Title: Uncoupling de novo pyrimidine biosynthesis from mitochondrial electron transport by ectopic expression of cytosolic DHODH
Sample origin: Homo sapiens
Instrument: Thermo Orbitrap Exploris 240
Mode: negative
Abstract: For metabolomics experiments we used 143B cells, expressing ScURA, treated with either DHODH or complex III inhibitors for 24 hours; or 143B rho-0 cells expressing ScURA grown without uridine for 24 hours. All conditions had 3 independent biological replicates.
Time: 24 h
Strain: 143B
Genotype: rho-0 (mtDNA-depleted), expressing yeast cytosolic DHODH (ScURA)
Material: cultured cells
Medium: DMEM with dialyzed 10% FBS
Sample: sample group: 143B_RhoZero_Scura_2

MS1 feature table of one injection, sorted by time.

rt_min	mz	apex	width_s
9.94	504.931	2.9e5	13
9.94	336.859	2.8e5	6
9.94	402.994	2.4e5	6
9.94	165.041	2.0e5	12
9.96	196.923	8.4e5	8
9.96	272.924	3.6e5	14
9.96	118.942	2.2e5	9
9.98	472.976	6.6e5	10
9.98	226.862	5.5e5	25
9.98	602.910	4.6e5	6
9.98	504.943	3.8e5	13
9.98	288.987	1.9e5	7
9.99	196.885	9.0e5	8
9.99	294.906	2.2e5	17
9.99	82.030	1.9e5	8
10.01	442.017	8.7e5	11
10.01	173.009	5.0e5	9
10.01	310.060	4.4e5	20
10.01	282.953	3.0e5	10
10.01	129.019	2.5e5	8
10.01	68.996	2.2e5	37
10.01	88.040	1.5e5	6
10.02	174.937	2.5e5	14
10.02	463.998	2.3e5	7
10.04	153.982	2.7e5	8
10.04	115.004	1.7e5	9
10.04	162.982	1.6e5	14
10.05	85.030	2.0e5	21
10.05	103.999	1.9e5	21
10.07	111.009	4.3e5	18
10.07	184.961	2.1e5	21
10.10	293.176	2.7e5	9
10.10	143.108	1.7e5	19
10.12	176.936	2.0e5	8
10.12	128.035	1.5e5	6
10.13	262.057	2.5e5	5
10.13	133.014	1.9e5	15
10.15	194.947	1.9e5	8
10.16	157.087	2.4e5	63
10.18	436.956	3.5e5	7
10.18	458.938	2.7e5	11
10.18	536.934	2.2e5	8
10.18	185.155	1.6e5	17
10.20	481.977	1.0e6	9
10.20	700.967	4.0e5	7
10.20	480.929	3.2e5	14
10.20	154.966	2.5e5	12
10.20	503.959	2.4e5	8
10.21	360.970	1.1e6	10
10.21	678.985	5.5e5	7
10.21	604.070	5.3e5	10
10.21	458.947	4.7e5	10
10.21	88.040	1.6e5	7
10.23	168.991	2.5e5	11
10.23	438.914	2.3e5	4
10.23	111.009	2.3e5	12
10.23	195.992	2.2e5	6
10.23	199.134	2.1e5	30
10.23	264.952	2.0e5	13
10.24	514.952	4.2e5	12
10.26	402.045	5.7e5	8
10.26	165.041	2.3e5	19
10.27	285.271	1.6e5	16
10.29	163.062	3.6e5	27
10.30	286.068	3.6e5	7
10.30	326.061	2.4e5	10
10.32	402.055	5.1e5	8
10.32	404.003	3.4e5	6
10.32	238.910	2.3e5	13
10.32	71.014	1.6e5	8
10.34	368.999	6.8e5	11
10.37	195.906	3.3e5	8
10.37	157.123	2.9e5	10
10.37	143.071	2.6e5	78
10.37	269.249	2.3e5	9
10.37	260.892	2.3e5	14
10.37	162.960	1.9e5	12
10.37	185.082	1.2e5	9
10.38	422.087	5.6e5	7
10.38	115.040	4.5e5	42
10.40	173.009	1.7e5	8
10.41	60.009	5.2e5	72
10.41	185.118	2.7e5	15
10.45	216.928	2.7e5	15
10.45	294.916	2.6e5	18
10.45	158.944	2.6e5	31
10.45	316.898	2.3e5	14
10.45	115.076	1.2e5	7
10.46	122.968	2.4e5	13
10.48	100.986	3.9e5	15
10.48	199.000	2.4e5	52
10.48	199.134	1.9e5	24
10.48	505.988	1.8e5	20
10.49	196.939	4.4e5	25
10.49	399.009	2.9e5	8
10.49	224.916	1.8e5	14
10.49	82.030	1.3e5	17
10.51	128.035	1.7e5	11
10.52	61.998	7.1e5	8
10.52	264.952	1.7e5	4
10.52	143.108	1.5e5	6
10.54	61.000	7.9e5	9
10.54	117.929	6.9e5	4
10.54	195.906	4.3e5	16
10.56	213.150	2.3e5	6
10.57	368.999	2.1e5	7
10.57	131.071	1.4e5	9
10.59	71.014	1.9e5	22
10.60	274.882	3.2e5	7
10.60	274.872	3.0e5	10
10.60	64.337	2.3e5	7
10.62	543.965	8.0e5	11
10.62	577.903	3.1e5	12
10.63	601.009	4.3e5	11
10.63	559.930	3.5e5	10
10.65	196.895	1.0e6	12
10.65	565.947	3.2e5	16
10.67	60.999	6.2e5	6
10.67	543.953	5.4e5	13
10.67	237.134	2.3e5	28
10.70	117.929	6.6e5	7
10.71	697.947	2.0e5	7
10.71	641.942	1.9e5	9
10.71	442.017	1.6e5	8
10.73	213.150	1.8e5	8
10.76	90.971	2.5e5	29
10.76	270.216	1.3e5	5
10.78	96.960	1.8e5	10
10.78	185.155	1.4e5	8
10.79	224.916	1.9e5	18
10.81	281.161	2.3e5	7
10.82	85.030	1.7e5	9
10.82	118.952	1.3e5	5
10.84	88.004	1.5e5	13
10.85	166.054	6.9e5	12
10.85	269.249	2.7e5	23
10.85	115.004	1.6e5	18
10.87	216.854	8.3e5	7
10.89	226.863	5.1e5	13
10.89	158.944	1.5e5	9
10.92	205.160	1.9e5	5
10.95	61.000	7.2e5	8
11.01	196.939	1.0e6	10
11.01	60.990	5.5e5	8
11.01	226.863	5.4e5	26
11.06	128.035	1.8e5	10
11.07	101.024	3.2e5	42
11.09	297.244	2.9e5	62
11.11	237.125	5.9e5	49
11.11	218.921	2.5e5	6
11.11	272.934	1.5e5	6
11.11	102.056	1.2e5	11
11.12	122.968	2.4e5	7
11.14	185.082	1.5e5	6
11.15	316.897	2.5e5	29
11.15	87.045	1.5e5	6
11.15	485.199	1.3e5	7
11.18	306.077	2.4e5	37
11.18	162.982	1.6e5	10
11.20	210.992	8.7e5	8
11.20	153.067	3.6e5	10
11.20	89.043	1.8e5	9
11.20	199.134	1.5e5	7
11.21	302.052	5.4e5	8
11.21	230.914	2.4e5	8
11.23	213.150	1.6e5	10
11.25	258.913	2.8e5	57
11.25	88.040	1.7e5	8
11.26	275.882	1.5e5	8
11.26	166.994	1.1e5	12
11.28	248.887	1.9e5	15
11.29	196.895	7.2e5	19
11.31	131.071	1.5e5	7
11.32	237.134	2.7e5	16
11.34	199.000	1.4e5	6
11.36	216.854	8.1e5	11
11.36	281.161	1.6e5	13
11.37	143.071	2.5e5	25
11.37	271.228	1.7e5	9
11.37	87.045	1.3e5	22
11.39	294.916	3.2e5	30
11.39	416.866	2.0e5	11
11.39	141.056	9.8e4	7
11.40	343.044	4.1e5	11
11.40	96.960	2.5e5	21
11.42	492.861	1.6e5	11
11.42	143.108	1.6e5	9
11.46	365.026	2.7e5	12
11.46	145.098	2.0e5	13
11.48	226.863	4.7e5	18
11.48	470.879	2.4e5	49
11.50	78.959	2.6e5	11
11.53	60.009	5.2e5	6
11.53	162.982	1.8e5	15
11.53	306.077	1.4e5	5
11.54	60.991	6.9e5	5
11.54	61.000	5.8e5	6
11.54	89.043	1.6e5	9
11.56	85.030	2.1e5	15
11.57	102.056	1.1e5	8
